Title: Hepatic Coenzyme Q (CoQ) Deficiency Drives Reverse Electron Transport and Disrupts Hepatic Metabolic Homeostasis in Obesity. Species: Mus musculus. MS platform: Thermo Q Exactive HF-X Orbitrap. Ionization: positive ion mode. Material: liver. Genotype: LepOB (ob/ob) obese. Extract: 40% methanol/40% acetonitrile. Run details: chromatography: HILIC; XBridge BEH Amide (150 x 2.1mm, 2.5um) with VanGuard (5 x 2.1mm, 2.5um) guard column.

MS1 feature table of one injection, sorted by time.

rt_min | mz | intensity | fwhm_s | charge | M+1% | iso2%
0.37 | 115.123 | 3.1e4 | 61 | - | - | -
0.37 | 159.149 | 2.8e4 | 54 | - | - | -
0.41 | 413.266 | 1.7e4 | 61 | - | - | -
0.58 | 139.973 | 2.2e4 | 21 | - | - | -
0.76 | 140.033 | 2.2e4 | 34 | - | - | -
0.76 | 145.015 | 1.7e4 | 32 | - | - | -
0.96 | 341.228 | 1.5e4 | 14 | - | - | -
1.00 | 137.108 | 1.4e5 | 65 | - | - | -
1.00 | 265.887 | 4.3e4 | 60 | - | - | -
1.00 | 125.025 | 1.8e4 | 31 | - | - | -
1.09 | 685.436 | 5.2e4 | 7 | - | - | -
1.09 | 699.567 | 5.1e4 | 7 | - | - | -
1.09 | 708.512 | 4.9e4 | 5 | - | - | -
1.09 | 488.434 | 3.5e4 | 7 | - | - | -
1.12 | 429.373 | 1.7e5 | 7 | - | - | -
1.12 | 682.541 | 1.5e5 | 7 | 1 | 40 | -
1.12 | 606.510 | 1.3e5 | 7 | 1 | 40 | -
1.12 | 430.381 | 1.1e5 | 7 | - | - | -
1.12 | 295.263 | 9.8e4 | 5 | - | - | -
1.12 | 630.510 | 8.3e4 | 7 | 1 | 49 | -
1.12 | 661.480 | 7.6e4 | 7 | 1 | 55 | -
1.12 | 587.465 | 6.5e4 | 7 | - | - | -
1.12 | 591.499 | 6.0e4 | 5 | - | - | -
1.12 | 637.480 | 5.8e4 | 7 | 1 | 61 | -
1.12 | 631.491 | 4.7e4 | 7 | - | - | -
1.12 | 629.455 | 4.3e4 | 7 | - | - | -
1.12 | 679.470 | 4.2e4 | 7 | - | - | -
1.12 | 626.536 | 4.1e4 | 5 | - | - | -
1.12 | 652.552 | 3.7e4 | 5 | - | - | -
1.12 | 668.546 | 3.3e4 | 5 | - | - | -
1.12 | 687.497 | 3.0e4 | 5 | - | - | -
1.12 | 649.551 | 2.7e4 | 7 | - | - | -
1.12 | 680.525 | 2.6e4 | 5 | - | - | -
1.14 | 338.342 | 1.9e5 | 5 | - | - | -
1.14 | 589.481 | 1.4e5 | 5 | 1 | 36 | -
1.14 | 639.496 | 1.4e5 | 7 | 1 | 44 | -
1.14 | 218.034 | 1.2e5 | 54 | - | - | -
1.14 | 686.574 | 1.0e5 | 5 | 1 | 54 | -
1.14 | 662.573 | 9.6e4 | 5 | 1 | 47 | -
1.14 | 689.512 | 7.2e4 | 7 | 1 | 44 | -
1.14 | 369.352 | 6.7e4 | 5 | - | - | -
1.14 | 91.055 | 6.3e4 | 7 | - | - | -
1.14 | 549.488 | 5.9e4 | 5 | - | - | -
1.14 | 936.750 | 5.4e4 | 7 | 1 | 57 | -
1.14 | 601.519 | 5.3e4 | 5 | - | - | -
1.14 | 269.226 | 5.2e4 | 4 | - | - | -
1.14 | 573.488 | 5.0e4 | 5 | - | - | -
1.14 | 593.514 | 4.6e4 | 5 | - | - | -
1.14 | 665.513 | 4.4e4 | 5 | - | - | -
1.14 | 952.744 | 4.4e4 | 5 | 1 | 44 | -
1.14 | 118.066 | 4.3e4 | 8 | - | - | -
1.14 | 934.735 | 4.1e4 | 7 | 1 | 63 | -
1.14 | 611.465 | 3.9e4 | 7 | - | - | -
1.14 | 700.628 | 3.6e4 | 5 | - | - | -
1.14 | 265.116 | 3.2e4 | 5 | - | - | -
1.14 | 109.102 | 3.1e4 | 5 | - | - | -
1.14 | 920.755 | 3.0e4 | 5 | - | - | -
1.14 | 119.086 | 3.0e4 | 8 | - | - | -
1.14 | 950.729 | 2.4e4 | 5 | - | - | -
1.16 | 120.081 | 1.7e5 | 6 | - | - | -
1.16 | 199.039 | 1.4e5 | 31 | - | - | -
1.16 | 631.470 | 9.0e4 | 5 | 1 | 42 | -
1.16 | 651.567 | 8.2e4 | 5 | 1 | 45 | -
1.16 | 677.584 | 4.1e4 | 5 | - | - | -
1.18 | 251.121 | 1.5e5 | 7 | - | - | -
1.21 | 615.348 | 1.2e5 | 5 | - | - | -
1.21 | 422.762 | 1.1e5 | 23 | - | - | -
1.23 | 861.620 | 1.8e5 | 7 | - | - | -
1.23 | 864.623 | 1.5e5 | 24 | - | - | -
1.23 | 818.606 | 1.5e5 | 7 | - | - | -
1.23 | 336.067 | 1.2e5 | 14 | - | - | -
1.23 | 816.574 | 1.1e5 | 6 | - | - | -
1.23 | 852.612 | 9.6e4 | 5 | - | - | -
1.23 | 806.985 | 7.3e4 | 5 | - | - | -
1.25 | 238.301 | 1.9e5 | 7 | - | - | -
1.25 | 222.068 | 1.7e5 | 9 | - | - | -
1.25 | 345.043 | 1.3e5 | 26 | - | - | -
1.25 | 191.044 | 1.3e5 | 11 | - | - | -
1.25 | 166.042 | 1.3e5 | 9 | - | - | -
1.25 | 154.023 | 1.2e5 | 7 | - | - | -
1.25 | 824.579 | 1.2e5 | 7 | - | - | -
1.25 | 237.195 | 1.2e5 | 7 | - | - | -
1.25 | 141.010 | 1.1e5 | 7 | - | - | -
1.25 | 854.627 | 1.0e5 | 7 | - | - | -
1.25 | 128.062 | 9.8e4 | 7 | - | - | -
1.25 | 815.559 | 7.6e4 | 10 | - | - | -
1.25 | 242.099 | 6.6e4 | 13 | - | - | -
1.25 | 83.061 | 6.4e4 | 73 | - | - | -
1.27 | 206.073 | 1.8e5 | 9 | - | - | -
1.27 | 237.899 | 1.7e5 | 5 | - | - | -
1.27 | 165.047 | 1.7e5 | 10 | - | - | -
1.27 | 342.051 | 1.5e5 | 26 | - | - | -
1.27 | 151.031 | 1.5e5 | 14 | - | - | -
1.27 | 225.081 | 1.5e5 | 6 | - | - | -
1.27 | 768.590 | 1.4e5 | 6 | - | - | -
1.27 | 238.141 | 1.2e5 | 10 | - | - | -
1.27 | 238.157 | 8.3e4 | 17 | - | - | -
1.27 | 153.070 | 7.7e4 | 11 | - | - | -
1.27 | 167.007 | 5.8e4 | 15 | - | - | -
1.27 | 89.039 | 5.4e4 | 17 | - | - | -
1.29 | 828.611 | 1.7e5 | 6 | - | - | -
1.29 | 165.028 | 1.3e5 | 13 | - | - | -
1.29 | 706.539 | 1.2e5 | 6 | - | - | -
1.29 | 418.199 | 9.9e4 | 15 | - | - | -
1.29 | 224.022 | 9.0e4 | 9 | - | - | -
1.29 | 239.961 | 6.9e4 | 11 | - | - | -
1.29 | 153.028 | 6.0e4 | 9 | - | - | -
1.29 | 410.762 | 5.4e4 | 23 | - | - | -
1.31 | 731.606 | 1.6e5 | 13 | - | - | -
1.31 | 627.535 | 1.3e5 | 13 | - | - | -
1.31 | 398.762 | 8.8e4 | 17 | - | - | -
1.31 | 236.084 | 8.5e4 | 18 | - | - | -
1.33 | 199.039 | 1.8e5 | 30 | - | - | -
1.33 | 441.214 | 1.5e5 | 14 | - | - | -
1.33 | 978.673 | 8.1e4 | 8 | - | - | -
1.33 | 477.191 | 7.4e4 | 9 | - | - | -
1.35 | 393.209 | 1.9e5 | 10 | - | - | -
1.35 | 200.997 | 1.9e5 | 26 | - | - | -
1.35 | 420.971 | 1.8e5 | 13 | - | - | -
1.35 | 221.172 | 1.7e5 | 19 | - | - | -
1.35 | 142.035 | 1.5e5 | 15 | - | - | -
1.35 | 432.280 | 1.5e5 | 14 | - | - | -
1.35 | 274.975 | 1.5e5 | 13 | - | - | -
1.35 | 213.970 | 1.4e5 | 6 | - | - | -
1.35 | 248.063 | 1.3e5 | 22 | - | - | -
1.35 | 184.046 | 1.2e5 | 14 | - | - | -
1.35 | 321.131 | 1.2e5 | 6 | - | - | -
1.35 | 316.002 | 1.1e5 | 6 | - | - | -
1.35 | 172.944 | 9.3e4 | 8 | - | - | -
1.35 | 154.005 | 9.1e4 | 27 | - | - | -
1.35 | 496.957 | 8.7e4 | 10 | - | - | -
1.35 | 365.157 | 7.6e4 | 8 | - | - | -
1.35 | 637.560 | 6.9e4 | 13 | - | - | -
1.35 | 865.626 | 6.2e4 | 17 | - | - | -
1.35 | 510.104 | 5.4e4 | 16 | - | - | -
1.38 | 331.027 | 1.4e5 | 23 | - | - | -
1.38 | 185.021 | 1.4e5 | 15 | - | - | -
1.38 | 437.236 | 8.2e4 | 6 | - | - | -
1.38 | 257.179 | 6.9e4 | 13 | - | - | -
1.38 | 371.228 | 6.2e4 | 14 | - | - | -
1.38 | 615.497 | 5.5e4 | 15 | - | - | -
1.38 | 424.777 | 5.4e4 | 18 | - | - | -
1.38 | 219.018 | 5.3e4 | 9 | - | - | -
1.38 | 800.616 | 5.1e4 | 22 | - | - | -
1.40 | 746.606 | 9.6e4 | 21 | - | - | -
1.40 | 140.997 | 8.3e4 | 13 | - | - | -
1.40 | 241.049 | 7.5e4 | 12 | - | - | -
1.40 | 238.043 | 7.0e4 | 13 | - | - | -
1.40 | 870.670 | 5.8e4 | 18 | - | - | -
1.40 | 184.971 | 5.6e4 | 14 | - | - | -
1.40 | 476.307 | 5.6e4 | 10 | - | - | -
1.40 | 162.969 | 5.4e4 | 13 | - | - | -
1.40 | 362.929 | 3.8e4 | 17 | - | - | -
1.40 | 609.529 | 3.4e4 | 9 | - | - | -
1.42 | 177.007 | 1.9e5 | 15 | - | - | -
1.42 | 817.626 | 8.7e4 | 15 | - | - | -
1.42 | 658.541 | 7.5e4 | 17 | - | - | -
1.42 | 537.114 | 5.3e4 | 14 | - | - | -
1.42 | 436.777 | 4.5e4 | 16 | - | - | -
1.42 | 866.637 | 3.5e4 | 13 | - | - | -
1.44 | 836.544 | 9.4e4 | 13 | - | - | -
1.44 | 539.112 | 8.1e4 | 9 | 1 | 38 | 52
1.44 | 808.514 | 6.3e4 | 9 | - | - | -
1.44 | 506.138 | 6.0e4 | 16 | - | - | -
1.44 | 527.093 | 5.5e4 | 13 | - | - | -
1.44 | 861.620 | 4.7e4 | 11 | - | - | -
1.44 | 841.626 | 4.0e4 | 25 | - | - | -
1.44 | 884.566 | 3.9e4 | 12 | - | - | -
1.44 | 771.573 | 3.6e4 | 12 | - | - | -
1.46 | 613.560 | 1.0e5 | 18 | - | - | -
1.46 | 179.995 | 8.1e4 | 25 | - | - | -
1.46 | 237.091 | 4.7e4 | 10 | - | - | -
1.46 | 509.082 | 4.6e4 | 14 | - | - | -
1.46 | 181.974 | 4.5e4 | 17 | - | - | -
1.46 | 139.988 | 4.4e4 | 15 | - | - | -
1.46 | 822.599 | 3.9e4 | 13 | - | - | -
1.48 | 199.999 | 1.6e5 | 16 | - | - | -
1.48 | 816.622 | 1.3e5 | 31 | - | - | -
1.48 | 141.998 | 1.0e5 | 15 | - | - | -
1.48 | 412.778 | 9.7e4 | 19 | - | - | -
1.48 | 116.986 | 9.3e4 | 8 | - | - | -
1.48 | 181.982 | 9.1e4 | 15 | - | - | -
1.48 | 531.310 | 7.5e4 | 11 | - | - | -
1.48 | 244.932 | 6.9e4 | 8 | - | - | -
1.48 | 378.960 | 6.9e4 | 16 | - | - | -
1.48 | 839.635 | 4.8e4 | 17 | - | - | -
1.48 | 129.102 | 4.2e4 | 23 | - | - | -
1.48 | 554.246 | 4.1e4 | 10 | - | - | -
1.48 | 843.641 | 4.0e4 | 17 | - | - | -
1.48 | 162.005 | 2.8e4 | 13 | - | - | -
1.48 | 829.615 | 2.7e4 | 13 | - | - | -
1.48 | 748.528 | 2.6e4 | 16 | - | - | -
1.50 | 516.299 | 1.7e5 | 16 | - | - | -
1.50 | 844.654 | 1.5e5 | 29 | 1 | 54 | -
1.50 | 243.093 | 1.2e5 | 17 | - | - | -
1.50 | 221.052 | 1.2e5 | 6 | - | - | -
1.50 | 868.654 | 9.2e4 | 27 | 1 | 65 | -
1.50 | 892.654 | 7.2e4 | 24 | - | - | -
1.50 | 538.281 | 6.7e4 | 6 | - | - | -
1.50 | 417.963 | 5.3e4 | 20 | - | - | -
1.50 | 796.526 | 4.8e4 | 22 | - | - | -
1.50 | 577.519 | 2.7e4 | 16 | - | - | -
1.52 | 480.278 | 8.9e4 | 14 | - | - | -
1.52 | 498.289 | 6.6e4 | 6 | - | - | -
1.52 | 96.958 | 6.6e4 | 14 | - | - | -
1.52 | 139.972 | 3.9e4 | 13 | - | - | -
1.52 | 788.521 | 3.7e4 | 9 | - | - | -
1.52 | 178.961 | 3.4e4 | 12 | - | - | -
1.54 | 798.541 | 4.3e4 | 19 | - | - | -
1.54 | 247.004 | 3.5e4 | 17 | - | - | -
1.57 | 238.167 | 1.4e5 | 7 | - | - | -
1.57 | 429.981 | 6.6e4 | 13 | - | - | -
1.57 | 412.992 | 5.1e4 | 20 | - | - | -
1.59 | 431.979 | 5.9e4 | 17 | - | - | -
1.59 | 344.059 | 2.5e4 | 16 | - | - | -
1.61 | 165.139 | 1.6e4 | 15 | - | - | -
1.63 | 415.965 | 5.5e4 | 12 | - | - | -
1.63 | 265.887 | 4.0e4 | 12 | - | - | -
1.65 | 741.654 | 3.7e4 | 12 | - | - | -
1.65 | 202.922 | 3.7e4 | 19 | - | - | -
1.65 | 267.885 | 3.5e4 | 12 | - | - | -
1.65 | 131.086 | 2.4e4 | 14 | - | - | -
1.65 | 237.164 | 1.7e4 | 14 | - | - | -
1.65 | 242.094 | 1.7e4 | 5 | - | - | -
1.65 | 198.951 | 1.6e4 | 11 | - | - | -
1.68 | 269.966 | 2.7e4 | 14 | - | - | -
1.68 | 105.996 | 2.5e4 | 15 | - | - | -
1.68 | 808.077 | 2.1e4 | 7 | - | - | -
1.68 | 888.568 | 2.0e4 | 8 | - | - | -
1.68 | 90.092 | 1.7e4 | 10 | - | - | -
1.70 | 700.628 | 5.1e4 | 24 | - | - | -
1.70 | 414.990 | 4.2e4 | 23 | - | - | -
1.72 | 179.035 | 1.3e5 | 24 | - | - | -
1.72 | 358.368 | 8.6e4 | 16 | 1 | 30 | -
1.72 | 399.770 | 3.1e4 | 11 | - | - | -
1.72 | 242.054 | 3.0e4 | 23 | - | - | -
1.72 | 267.968 | 2.5e4 | 11 | - | - | -
1.72 | 174.128 | 2.3e4 | 16 | - | - | -
1.72 | 189.052 | 1.7e4 | 7 | - | - | -
1.72 | 195.088 | 1.5e4 | 7 | - | - | -
1.74 | 195.057 | 8.5e4 | 15 | - | - | -
1.74 | 324.846 | 4.6e4 | 11 | - | - | -
1.74 | 197.054 | 3.8e4 | 11 | - | - | -
1.74 | 118.087 | 2.5e4 | 24 | - | - | -
1.74 | 326.844 | 2.4e4 | 6 | - | - | -
1.74 | 187.012 | 2.0e4 | 10 | - | - | -
1.74 | 365.086 | 1.7e4 | 11 | - | - | -
1.74 | 194.886 | 1.6e4 | 10 | - | - | -
1.74 | 232.170 | 1.5e4 | 11 | - | - | -
1.77 | 274.941 | 4.2e4 | 10 | - | - | -
1.77 | 250.942 | 2.7e4 | 12 | - | - | -
1.77 | 251.185 | 2.0e4 | 8 | - | - | -
1.79 | 254.071 | 1.3e5 | 51 | - | - | -
1.79 | 124.087 | 4.0e4 | 20 | - | - | -
1.79 | 210.899 | 2.9e4 | 15 | - | - | -
1.79 | 276.940 | 2.8e4 | 10 | - | - | -
1.79 | 144.928 | 2.7e4 | 8 | - | - | -
1.79 | 158.154 | 2.5e4 | 11 | - | - | -
1.79 | 122.097 | 2.3e4 | 15 | - | - | -
1.79 | 155.070 | 1.7e4 | 7 | - | - | -
1.82 | 99.532 | 4.4e4 | 19 | - | - | -
1.84 | 517.331 | 1.7e5 | 4 | - | - | -
1.84 | 104.107 | 1.2e5 | 9 | - | - | -
1.84 | 256.073 | 8.8e4 | 4 | - | - | -
1.84 | 909.546 | 7.8e4 | 10 | - | - | -
1.84 | 762.507 | 6.9e4 | 8 | - | - | -
1.84 | 86.097 | 4.4e4 | 23 | - | - | -
1.84 | 175.123 | 4.2e4 | 29 | - | - | -
1.84 | 142.123 | 3.8e4 | 17 | - | - | -
1.86 | 798.601 | 1.9e5 | 5 | 1 | 58 | -
1.86 | 876.560 | 1.7e5 | 6 | 1 | 44 | -
1.86 | 800.616 | 1.7e5 | 5 | - | - | -
1.86 | 828.612 | 1.5e5 | 7 | 1 | 49 | -
1.86 | 746.571 | 1.4e5 | 6 | - | - | -
1.86 | 794.606 | 1.4e5 | 8 | - | - | -
1.86 | 854.627 | 1.2e5 | 7 | - | - | -
1.86 | 802.537 | 1.1e5 | 5 | - | - | -
1.86 | 718.539 | 1.1e5 | 8 | - | - | -
1.86 | 854.569 | 1.0e5 | 7 | - | - | -
1.86 | 860.617 | 9.8e4 | 7 | - | - | -
1.86 | 771.575 | 9.3e4 | 8 | - | - | -
1.86 | 824.616 | 9.2e4 | 5 | - | - | -
1.86 | 799.669 | 7.8e4 | 8 | - | - | -
1.86 | 818.568 | 6.8e4 | 7 | - | - | -
1.86 | 757.622 | 6.3e4 | 4 | - | - | -
1.86 | 729.591 | 6.3e4 | 4 | - | - | -
1.86 | 856.641 | 6.3e4 | 6 | - | - | -
1.86 | 102.128 | 3.2e4 | 120 | - | - | -
1.86 | 81.521 | 2.9e4 | 16 | - | - | -
1.88 | 124.025 | 1.4e5 | 142 | - | - | -
1.88 | 818.639 | 1.1e5 | 14 | 1 | 48 | -
1.88 | 514.284 | 1.1e5 | 5 | - | - | -
1.88 | 629.552 | 7.4e4 | 5 | - | - | -
1.88 | 824.557 | 5.6e4 | 10 | 1 | 47 | -
1.88 | 724.528 | 5.6e4 | 6 | - | - | -
1.88 | 412.778 | 4.9e4 | 8 | 2 | 73 | -
1.88 | 327.008 | 3.5e4 | 17 | - | - | -
1.90 | 199.039 | 1.6e5 | 22 | - | - | -
1.90 | 305.132 | 1.2e5 | 6 | - | - | -
1.90 | 816.622 | 1.0e5 | 13 | 1 | 53 | -
1.90 | 864.622 | 7.7e4 | 13 | - | - | -
1.90 | 796.525 | 3.3e4 | 6 | - | - | -
1.90 | 104.959 | 2.4e4 | 29 | - | - | -
1.92 | 526.314 | 1.5e5 | 4 | - | - | -
1.92 | 256.964 | 1.0e5 | 27 | - | - | -
1.92 | 400.116 | 8.4e4 | 10 | - | - | -
1.92 | 420.971 | 6.4e4 | 24 | - | - | -
1.92 | 621.304 | 6.0e4 | 5 | - | - | -
1.92 | 840.622 | 5.6e4 | 13 | - | - | -
1.92 | 402.113 | 3.8e4 | 9 | - | - | -
1.94 | 846.669 | 4.9e4 | 14 | - | - | -
1.94 | 182.191 | 3.8e4 | 7 | - | - | -
1.94 | 871.673 | 2.9e4 | 16 | - | - | -
1.94 | 341.228 | 2.9e4 | 17 | - | - | -
1.94 | 339.971 | 2.4e4 | 19 | - | - | -
1.94 | 166.054 | 2.1e4 | 53 | - | - | -
1.96 | 462.267 | 1.7e5 | 6 | 1 | 33 | -
1.96 | 583.324 | 1.5e5 | 4 | - | - | -
1.96 | 554.246 | 1.4e5 | 6 | - | - | -
1.96 | 218.034 | 1.1e5 | 141 | - | - | -
1.96 | 168.113 | 8.8e4 | 5 | - | - | -
1.96 | 560.263 | 8.4e4 | 5 | - | - | -
1.96 | 623.318 | 3.2e4 | 6 | - | - | -
1.96 | 141.139 | 2.3e4 | 47 | - | - | -
1.96 | 278.108 | 2.2e4 | 40 | - | - | -
1.99 | 130.159 | 1.9e5 | 10 | 1 | 10 | -
1.99 | 378.960 | 3.4e4 | 21 | - | - | -
2.01 | 140.032 | 2.3e4 | 71 | - | - | -
2.01 | 384.977 | 1.9e4 | 15 | - | - | -
2.03 | 154.050 | 6.7e4 | 5 | - | - | -
2.03 | 426.988 | 3.4e4 | 29 | - | - | -
2.05 | 297.202 | 7.6e4 | 22 | - | - | -
2.05 | 166.052 | 3.7e4 | 24 | - | - | -
2.05 | 184.046 | 2.5e4 | 46 | - | - | -
2.05 | 502.974 | 1.8e4 | 15 | - | - | -
2.08 | 178.123 | 8.4e4 | 38 | - | - | -
2.08 | 362.929 | 3.7e4 | 21 | - | - | -
2.08 | 344.880 | 1.9e4 | 12 | - | - | -
2.10 | 220.971 | 1.7e5 | 22 | - | - | -
2.10 | 302.974 | 1.1e5 | 23 | - | - | -
2.10 | 147.984 | 1.0e5 | 53 | - | - | -
2.10 | 156.979 | 2.5e4 | 19 | - | - | -
2.10 | 259.907 | 2.0e4 | 9 | - | - | -
2.10 | 386.890 | 1.7e4 | 14 | - | - | -
2.10 | 280.926 | 1.7e4 | 11 | - | - | -
2.10 | 137.984 | 1.6e4 | 14 | - | - | -
2.10 | 165.001 | 1.6e4 | 12 | - | - | -
2.13 | 96.958 | 4.8e4 | 21 | - | - | -
2.13 | 255.981 | 4.2e4 | 26 | - | - | -
2.13 | 288.916 | 3.2e4 | 12 | - | - | -
2.13 | 213.970 | 2.3e4 | 19 | - | - | -
2.13 | 196.154 | 2.2e4 | 12 | - | - | -
2.13 | 265.887 | 2.2e4 | 11 | - | - | -
2.13 | 290.914 | 1.8e4 | 7 | - | - | -
2.13 | 444.932 | 1.7e4 | 15 | - | - | -
2.15 | 133.960 | 6.8e4 | 31 | - | - | -
2.15 | 162.929 | 6.2e4 | 17 | - | - | -
2.15 | 145.979 | 3.9e4 | 41 | - | - | -
2.15 | 247.004 | 3.6e4 | 22 | - | - | -
2.15 | 320.918 | 3.1e4 | 20 | - | - | -
2.15 | 241.050 | 2.9e4 | 131 | - | - | -
2.15 | 223.009 | 2.3e4 | 19 | - | - | -
2.15 | 350.896 | 1.9e4 | 12 | - | - | -
2.15 | 377.849 | 1.8e4 | 12 | - | - | -
2.15 | 222.893 | 1.7e4 | 21 | - | - | -
2.15 | 172.944 | 1.6e4 | 16 | - | - | -
2.15 | 202.994 | 1.6e4 | 43 | - | - | -
2.15 | 220.895 | 1.6e4 | 16 | - | - | -
2.15 | 345.988 | 1.5e4 | 16 | - | - | -
2.15 | 159.149 | 1.5e4 | 43 | - | - | -
2.17 | 138.968 | 1.6e5 | 24 | - | - | -
2.17 | 204.940 | 1.2e5 | 19 | - | - | -
2.17 | 240.181 | 1.1e5 | 19 | 1 | 11 | -
2.17 | 253.176 | 4.4e4 | 15 | - | - | -
2.17 | 286.918 | 3.3e4 | 12 | - | - | -
2.17 | 326.935 | 2.8e4 | 23 | - | - | -
2.17 | 278.908 | 2.5e4 | 14 | - | - | -
2.17 | 281.952 | 2.5e4 | 41 | - | - | -
2.17 | 460.963 | 1.7e4 | 15 | - | - | -
2.17 | 263.977 | 1.6e4 | 16 | - | - | -
2.17 | 130.087 | 1.5e4 | 11 | - | - | -
2.19 | 296.957 | 6.6e4 | 21 | - | - | -
2.19 | 280.202 | 6.1e4 | 8 | - | - | -
2.19 | 269.966 | 5.9e4 | 12 | - | - | -
2.19 | 368.946 | 2.9e4 | 17 | - | - | -
2.19 | 274.910 | 2.4e4 | 15 | - | - | -
2.19 | 177.981 | 2.1e4 | 20 | - | - | -
2.19 | 113.071 | 1.9e4 | 5 | - | - | -
2.19 | 198.951 | 1.7e4 | 40 | - | - | -
2.21 | 176.983 | 2.8e4 | 23 | - | - | -
2.21 | 431.277 | 1.9e4 | 5 | - | - | -
2.23 | 416.111 | 9.8e4 | 7 | 1 | 19 | 27
2.23 | 216.020 | 4.5e4 | 7 | - | - | -
2.23 | 218.018 | 2.1e4 | 6 | - | - | -
2.23 | 202.108 | 2.0e4 | 6 | - | - | -
2.23 | 86.061 | 1.9e4 | 6 | - | - | -
2.23 | 148.982 | 1.7e4 | 5 | - | - | -
2.26 | 172.040 | 4.2e4 | 7 | - | - | -
2.26 | 202.004 | 3.8e4 | 6 | - | - | -
2.26 | 220.982 | 2.9e4 | 8 | - | - | -
